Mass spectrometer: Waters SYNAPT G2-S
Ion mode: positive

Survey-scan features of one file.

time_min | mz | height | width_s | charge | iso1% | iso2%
22.82 | 468.377 | 2.9e2 | 4 | - | - | -
22.83 | 850.151 | 3.7e2 | 4 | - | - | -
22.83 | 283.212 | 2.5e2 | 9 | - | - | -
22.83 | 270.311 | 2.3e2 | 6 | - | - | -
22.83 | 424.355 | 2.2e2 | 9 | - | - | -
22.83 | 331.162 | 2.2e2 | 12 | - | - | -
22.83 | 854.111 | 2.0e2 | 5 | - | - | -
22.83 | 835.167 | 2.0e2 | 3 | - | - | -
22.84 | 878.105 | 3.2e2 | 4 | 1 | 51 | -
22.84 | 882.112 | 2.8e2 | 8 | - | - | -
22.84 | 244.639 | 2.7e2 | 4 | - | - | -
22.85 | 262.977 | 3.0e2 | 3 | - | - | -
22.85 | 835.150 | 2.6e2 | 2 | - | - | -
22.85 | 886.143 | 2.4e2 | 3 | - | - | -
22.85 | 514.285 | 2.2e2 | 26 | - | - | -
22.85 | 872.136 | 2.1e2 | 1 | - | - | -
22.85 | 299.337 | 3.9e2 | 3 | - | - | -
22.85 | 482.395 | 3.5e2 | 10 | - | - | -
22.85 | 388.385 | 2.8e2 | 3 | - | - | -
22.85 | 428.028 | 4.1e2 | 2 | - | - | -
22.85 | 283.258 | 2.1e2 | 8 | - | - | -
22.87 | 850.156 | 3.8e2 | 2 | - | - | -
22.87 | 290.882 | 3.3e2 | 5 | - | - | -
22.88 | 444.340 | 2.9e2 | 4 | - | - | -
22.88 | 834.146 | 2.8e2 | 2 | - | - | -
22.88 | 854.122 | 2.4e2 | 5 | - | - | -
22.88 | 849.138 | 2.2e2 | 8 | - | - | -
22.88 | 320.233 | 3.7e2 | 8 | - | - | -
22.88 | 330.247 | 2.9e2 | 3 | - | - | -
22.88 | 461.265 | 2.5e2 | 5 | - | - | -
22.89 | 361.360 | 3.6e2 | 3 | - | - | -
22.89 | 872.126 | 2.4e2 | 4 | - | - | -
22.89 | 974.060 | 2.3e2 | 12 | - | - | -
22.89 | 878.102 | 3.1e2 | 3 | 1 | 84 | -
22.90 | 761.500 | 2.6e2 | 4 | - | - | -
22.93 | 239.142 | 3.0e2 | 4 | - | - | -
22.93 | 291.217 | 2.8e2 | 5 | - | - | -
22.93 | 421.228 | 2.5e2 | 9 | - | - | -
22.94 | 890.083 | 2.1e2 | 4 | - | - | -
22.94 | 448.243 | 4.2e2 | 4 | - | - | -
22.94 | 309.321 | 3.0e2 | 7 | - | - | -
22.94 | 805.525 | 2.2e2 | 5 | - | - | -
22.94 | 672.508 | 2.3e2 | 6 | - | - | -
22.94 | 513.408 | 2.1e2 | 3 | - | - | -
22.95 | 862.138 | 3.9e2 | 7 | - | - | -
22.95 | 209.198 | 3.0e2 | 3 | - | - | -
22.95 | 320.570 | 2.2e2 | 5 | - | - | -
22.95 | 558.311 | 2.1e2 | 6 | - | - | -
22.95 | 468.381 | 4.3e2 | 2 | - | - | -
22.95 | 331.211 | 3.8e2 | 6 | - | - | -
22.95 | 769.106 | 3.7e2 | 1 | - | - | -
22.95 | 304.294 | 3.5e2 | 2 | - | - | -
22.96 | 504.419 | 3.6e2 | 2 | - | - | -
22.97 | 543.302 | 2.4e2 | 2 | - | - | -
22.97 | 887.083 | 2.2e2 | 4 | 2 | 59 | -
22.97 | 327.370 | 2.1e2 | 3 | - | - | -
22.97 | 882.104 | 3.1e2 | 7 | - | - | -
22.97 | 846.115 | 2.9e2 | 7 | - | - | -
22.97 | 878.092 | 2.8e2 | 5 | - | - | -
22.97 | 879.100 | 2.6e2 | 2 | - | - | -
22.97 | 199.178 | 2.2e2 | 3 | - | - | -
22.97 | 268.866 | 2.1e2 | 2 | - | - | -
22.98 | 852.167 | 3.2e2 | 2 | - | - | -
22.98 | 513.299 | 2.4e2 | 1 | - | - | -
22.99 | 570.442 | 2.9e2 | 1 | - | - | -
22.99 | 559.321 | 2.9e2 | 1 | - | - | -
22.99 | 125.105 | 2.5e2 | 3 | - | - | -
22.99 | 862.079 | 2.5e2 | 2 | - | - | -
22.99 | 139.121 | 2.5e2 | 7 | - | - | -
22.99 | 769.109 | 2.7e2 | 3 | - | - | -
22.99 | 532.749 | 2.4e2 | 4 | 2 | 106 | -
22.99 | 447.267 | 2.2e2 | 2 | - | - | -
22.99 | 878.106 | 2.1e2 | 6 | - | - | -
22.99 | 571.447 | 2.1e2 | 7 | - | - | -
23.00 | 289.149 | 3.3e2 | 4 | - | - | -
23.00 | 262.977 | 3.0e2 | 3 | - | - | -
23.00 | 504.424 | 2.5e2 | 3 | - | - | -
23.00 | 513.411 | 2.2e2 | 5 | - | - | -
23.01 | 482.394 | 2.3e2 | 8 | - | - | -
23.01 | 557.434 | 2.2e2 | 5 | - | - | -
23.01 | 267.167 | 4.2e2 | 5 | - | - | -
23.01 | 325.352 | 3.7e2 | 2 | - | - | -
23.01 | 556.437 | 3.7e2 | 2 | - | - | -
23.01 | 461.265 | 2.6e2 | 6 | - | - | -
23.01 | 874.097 | 2.4e2 | 4 | - | - | -
23.01 | 308.701 | 2.3e2 | 2 | - | - | -
23.02 | 614.470 | 2.9e2 | 4 | - | - | -
23.02 | 171.147 | 2.5e2 | 13 | - | - | -
23.02 | 514.238 | 2.3e2 | 5 | - | - | -
23.02 | 335.337 | 3.6e2 | 6 | - | - | -
23.02 | 716.539 | 2.6e2 | 3 | - | - | -
23.02 | 811.119 | 2.2e2 | 9 | - | - | -
23.02 | 429.311 | 2.1e2 | 6 | - | - | -
23.03 | 841.160 | 2.9e2 | 2 | - | - | -
23.03 | 239.144 | 2.6e2 | 1 | - | - | -
23.03 | 337.280 | 2.8e2 | 6 | - | - | -
23.04 | 570.449 | 4.2e2 | 6 | - | - | -
23.04 | 600.452 | 3.4e2 | 2 | - | - | -
23.04 | 291.217 | 3.0e2 | 3 | - | - | -
23.04 | 672.512 | 2.9e2 | 10 | - | - | -
23.04 | 448.246 | 2.5e2 | 4 | - | - | -
23.04 | 876.203 | 2.8e2 | 2 | 1 | 85 | -
23.04 | 488.339 | 2.1e2 | 2 | - | - | -
23.04 | 861.137 | 4.4e2 | 3 | - | - | -
23.04 | 209.198 | 2.9e2 | 2 | - | - | -
23.05 | 270.311 | 3.3e2 | 5 | - | - | -
23.05 | 338.962 | 3.2e2 | 5 | - | - | -
23.05 | 653.392 | 3.1e2 | 2 | - | - | -
23.05 | 536.159 | 2.1e2 | 3 | - | - | -
23.05 | 888.108 | 2.4e2 | 3 | - | - | -
23.05 | 299.337 | 4.1e2 | 14 | - | - | -
23.05 | 325.208 | 3.6e2 | 2 | - | - | -
23.05 | 810.126 | 3.1e2 | 2 | - | - | -
23.05 | 810.106 | 2.1e2 | 5 | - | - | -
23.06 | 540.438 | 3.0e2 | 9 | - | - | -
23.06 | 330.247 | 2.8e2 | 7 | - | - | -
23.06 | 195.119 | 2.6e2 | 10 | - | - | -
23.07 | 320.569 | 3.0e2 | 6 | - | - | -
23.08 | 468.383 | 3.0e2 | 4 | - | - | -
23.08 | 291.222 | 2.5e2 | 1 | - | - | -
23.08 | 361.360 | 4.2e2 | 13 | - | - | -
23.08 | 485.301 | 2.3e2 | 5 | - | - | -
23.09 | 129.101 | 3.3e2 | 4 | - | - | -
23.09 | 514.285 | 2.6e2 | 4 | - | - | -
23.09 | 862.118 | 2.4e2 | 5 | - | - | -
23.09 | 444.550 | 3.7e2 | 5 | - | - | -
23.09 | 874.091 | 3.5e2 | 2 | - | - | -
23.09 | 761.513 | 3.0e2 | 3 | - | - | -
23.09 | 504.417 | 2.5e2 | 2 | - | - | -
23.09 | 614.474 | 2.5e2 | 9 | - | - | -
23.09 | 139.121 | 2.3e2 | 7 | - | - | -
23.09 | 125.106 | 2.3e2 | 7 | - | - | -
23.09 | 882.114 | 2.2e2 | 2 | - | - | -
23.09 | 283.213 | 3.0e2 | 2 | - | - | -
23.09 | 492.271 | 2.4e2 | 6 | - | - | -
23.10 | 461.267 | 3.7e2 | 3 | - | - | -
23.10 | 315.210 | 2.4e2 | 2 | - | - | -
23.10 | 369.239 | 2.2e2 | 5 | - | - | -
23.11 | 308.702 | 2.9e2 | 5 | - | - | -
23.11 | 841.154 | 2.9e2 | 7 | - | - | -
23.11 | 290.880 | 2.7e2 | 2 | - | - | -
23.11 | 644.480 | 2.6e2 | 6 | - | - | -
23.12 | 874.114 | 3.6e2 | 4 | - | - | -
23.12 | 825.144 | 2.6e2 | 4 | - | - | -
23.12 | 863.621 | 2.4e2 | 2 | - | - | -
23.12 | 514.234 | 2.3e2 | 2 | - | - | -
23.12 | 477.255 | 2.1e2 | 3 | - | - | -
23.12 | 325.204 | 2.8e2 | 3 | - | - | -
23.12 | 438.552 | 2.5e2 | 1 | - | - | -
23.12 | 180.976 | 2.2e2 | 14 | - | - | -
23.12 | 948.562 | 2.1e2 | 2 | - | - | -
23.13 | 309.322 | 3.6e2 | 6 | - | - | -
23.13 | 880.105 | 3.2e2 | 12 | - | - | -
23.13 | 628.488 | 3.2e2 | 4 | - | - | -
23.13 | 386.741 | 3.1e2 | 6 | - | - | -
23.13 | 874.077 | 2.8e2 | 5 | - | - | -
23.13 | 383.264 | 2.2e2 | 3 | - | - | -
23.13 | 301.280 | 3.4e2 | 7 | - | - | -
23.13 | 448.247 | 3.4e2 | 5 | - | - | -
23.13 | 526.421 | 3.2e2 | 5 | - | - | -
23.13 | 540.432 | 3.2e2 | 4 | - | - | -
23.13 | 532.752 | 2.6e2 | 6 | - | - | -
23.13 | 327.073 | 2.5e2 | 5 | - | - | -
23.13 | 863.120 | 2.8e2 | 3 | - | - | -
23.13 | 314.874 | 2.1e2 | 4 | - | - | -
23.17 | 513.235 | 3.4e2 | 4 | - | - | -
23.17 | 496.411 | 2.5e2 | 6 | - | - | -
23.17 | 447.260 | 2.4e2 | 6 | - | - | -
23.17 | 869.119 | 2.4e2 | 6 | 2 | 82 | -
23.17 | 239.144 | 2.4e2 | 4 | - | - | -
23.18 | 840.139 | 4.4e2 | 5 | - | - | -
23.18 | 428.028 | 2.7e2 | 7 | - | - | -
23.18 | 306.222 | 4.0e2 | 5 | - | - | -
23.18 | 330.251 | 2.7e2 | 7 | - | - | -
23.18 | 761.508 | 2.5e2 | 5 | - | - | -
23.20 | 894.110 | 3.8e2 | 9 | - | - | -
23.20 | 283.211 | 3.1e2 | 5 | - | - | -
23.21 | 335.336 | 3.1e2 | 5 | - | - | -
23.21 | 889.081 | 2.7e2 | 1 | - | - | -
23.21 | 769.112 | 2.2e2 | 7 | - | - | -
23.21 | 337.782 | 2.4e2 | 2 | - | - | -
23.21 | 870.121 | 3.7e2 | 5 | - | - | -
23.21 | 369.234 | 2.2e2 | 2 | - | - | -
23.22 | 810.109 | 3.1e2 | 1 | - | - | -
23.22 | 976.158 | 2.9e2 | 6 | - | - | -
23.22 | 331.710 | 2.2e2 | 2 | - | - | -
23.22 | 305.297 | 4.3e2 | 2 | - | - | -
23.22 | 325.354 | 3.4e2 | 2 | - | - | -
23.22 | 870.622 | 2.2e2 | 2 | - | - | -
23.23 | 171.146 | 2.2e2 | 12 | - | - | -
23.26 | 702.526 | 2.3e2 | 3 | - | - | -
23.26 | 614.473 | 3.2e2 | 4 | - | - | -
23.26 | 513.301 | 2.2e2 | 4 | - | - | -
23.26 | 512.408 | 2.2e2 | 2 | - | - | -
23.26 | 894.098 | 3.0e2 | 1 | - | - | -
23.26 | 306.219 | 2.4e2 | 2 | - | - | -
23.26 | 342.716 | 2.3e2 | 3 | - | - | -
23.26 | 309.319 | 2.1e2 | 2 | - | - | -
23.27 | 338.355 | 3.4e2 | 3 | - | - | -
23.27 | 908.141 | 2.1e2 | 2 | - | - | -
